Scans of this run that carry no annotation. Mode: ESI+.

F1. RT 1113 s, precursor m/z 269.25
(251.234, 1000)
(233.253, 692)
(111.116, 80)
(127.086, 74)
(167.192, 70)
(177.179, 52)
(193.208, 50)
(95.102, 49)
(125.099, 48)
(165.201, 44)
(223.259, 40)
(213.185, 39)
(121.080, 38)
(195.196, 37)
(211.016, 36)
(141.148, 33)
(135.158, 28)
(143.094, 28)
(199.225, 28)
(207.206, 28)
(185.234, 27)
(157.169, 26)
(169.191, 24)
(155.202, 23)
(153.176, 23)
(227.276, 22)
(209.210, 21)

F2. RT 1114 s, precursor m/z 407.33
(239.133, 1000)
(133.047, 578)
(389.355, 521)
(257.242, 476)
(301.280, 336)
(177.104, 205)
(89.075, 146)
(363.312, 124)
(221.089, 108)
(319.253, 107)
(349.335, 107)
(335.261, 88)
(347.324, 74)
(371.341, 68)
(151.128, 57)
(111.127, 55)
(390.272, 55)
(213.178, 54)
(351.315, 44)
(195.164, 39)
(388.717, 37)
(109.082, 29)
(285.192, 29)
(337.234, 25)
(123.162, 25)
(361.398, 24)
(149.103, 23)
(365.277, 22)

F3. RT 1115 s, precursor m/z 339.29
(321.302, 1000)
(293.278, 277)
(283.192, 219)
(303.260, 94)
(322.325, 71)
(281.281, 51)
(265.290, 43)
(279.287, 40)
(165.163, 38)
(237.086, 29)
(263.312, 28)
(195.185, 27)
(109.140, 24)
(311.299, 20)

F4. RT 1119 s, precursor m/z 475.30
(419.199, 1000)
(363.167, 663)
(401.188, 417)
(345.125, 261)
(307.110, 191)
(307.074, 79)
(289.062, 35)
(251.048, 20)

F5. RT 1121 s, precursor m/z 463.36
(445.411, 1000)
(255.256, 329)
(446.329, 277)
(376.308, 233)
(407.233, 229)
(405.345, 135)
(403.446, 117)
(417.415, 108)
(427.449, 107)
(351.361, 84)
(209.239, 83)
(195.235, 47)
(431.434, 47)
(361.373, 46)
(149.130, 45)
(421.271, 44)
(389.357, 42)
(165.187, 41)
(337.348, 40)
(109.126, 38)
(291.257, 37)
(333.303, 35)
(349.424, 35)
(363.343, 34)
(454.855, 33)
(191.227, 32)
(375.298, 32)
(151.160, 31)

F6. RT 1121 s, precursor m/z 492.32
(97.064, 1000)
(99.044, 917)
(281.246, 840)
(122.055, 823)
(113.060, 775)
(109.100, 748)
(433.271, 734)
(380.275, 672)
(131.070, 647)
(111.080, 574)
(465.687, 561)
(123.117, 525)
(486.431, 471)
(133.087, 468)
(311.125, 456)
(314.307, 454)
(477.318, 418)
(246.756, 390)
(216.115, 382)
(231.007, 351)

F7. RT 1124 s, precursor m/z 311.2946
(151.147, 1000)
(275.293, 916)
(293.288, 533)
(109.128, 468)
(165.178, 429)
(191.178, 276)
(137.153, 270)
(95.126, 217)
(179.208, 213)
(233.238, 193)
(205.230, 172)
(127.118, 156)
(149.150, 141)
(125.152, 127)
(111.145, 109)
(177.209, 106)
(81.116, 89)
(249.256, 87)
(251.258, 73)
(169.149, 73)
(219.211, 71)
(163.192, 64)
(279.326, 49)
(167.117, 43)
(69.019, 33)
(255.142, 31)
(135.169, 27)
(141.161, 27)

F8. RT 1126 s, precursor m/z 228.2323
(211.178, 1000)
(193.212, 777)
(210.214, 206)
(186.159, 30)
(115.151, 26)

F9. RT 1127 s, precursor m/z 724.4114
(706.649, 1000)
(707.645, 944)
(638.319, 492)
(637.483, 448)
(661.528, 395)
(666.575, 328)
(171.120, 316)
(694.174, 298)
(573.547, 275)
(689.519, 270)
(688.624, 268)
(255.268, 266)
(440.352, 253)
(715.873, 243)
(665.585, 216)
(410.123, 209)
(690.607, 202)
(623.510, 185)
(633.550, 179)
(539.534, 177)
(529.524, 177)
(184.094, 175)
(677.456, 168)
(283.255, 166)
(692.621, 154)
(648.529, 151)
(297.215, 146)
(643.501, 142)

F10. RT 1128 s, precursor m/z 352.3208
(335.295, 1000)
(95.085, 281)
(109.101, 261)
(352.324, 214)
(317.284, 209)
(123.117, 208)
(142.159, 116)
(137.133, 107)
(307.300, 97)
(141.128, 72)
(299.274, 68)
(97.101, 65)
(161.133, 65)
(121.101, 64)
(135.117, 63)
(195.174, 55)
(149.133, 55)
(151.148, 52)
(128.057, 51)
(251.201, 45)
(163.148, 45)
(173.133, 42)
(209.154, 41)
(223.170, 39)
(179.143, 38)
(289.289, 37)
(210.186, 35)
(147.117, 35)

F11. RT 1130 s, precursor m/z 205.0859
(149.044, 1000)
(135.104, 410)
(187.212, 183)
(121.151, 75)
(95.120, 63)
(147.185, 58)
(177.114, 44)

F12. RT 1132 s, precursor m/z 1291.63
(1177.146, 1000)
(1253.748, 853)
(485.353, 813)
(1255.315, 716)
(943.554, 623)
(729.543, 616)
(1116.592, 607)
(1090.720, 528)
(1103.805, 513)
(1242.067, 473)
(1233.760, 456)
(944.789, 433)
(1266.303, 431)
(453.453, 401)
(731.881, 381)
(307.942, 373)
(428.027, 363)
(1086.493, 348)
(1005.495, 335)
(1204.730, 310)
(1201.964, 303)
(804.549, 291)
(1133.958, 289)
(1245.695, 243)
(556.289, 226)
(1071.569, 222)
(661.310, 214)
(1024.328, 208)

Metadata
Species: Homo sapiens
Acquired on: LTQ Orbitrap Velos
Preparation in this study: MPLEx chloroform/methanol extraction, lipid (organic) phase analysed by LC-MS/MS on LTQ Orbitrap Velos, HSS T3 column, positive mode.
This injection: extract: MPLEx chloroform phase (lipids); time: 36 h; method: lipidomics, positive mode, HSS T3 column, LTQ Orbitrap Velos; treatment: mock infection; material: primary human microvascular endothelial cells
Dataset: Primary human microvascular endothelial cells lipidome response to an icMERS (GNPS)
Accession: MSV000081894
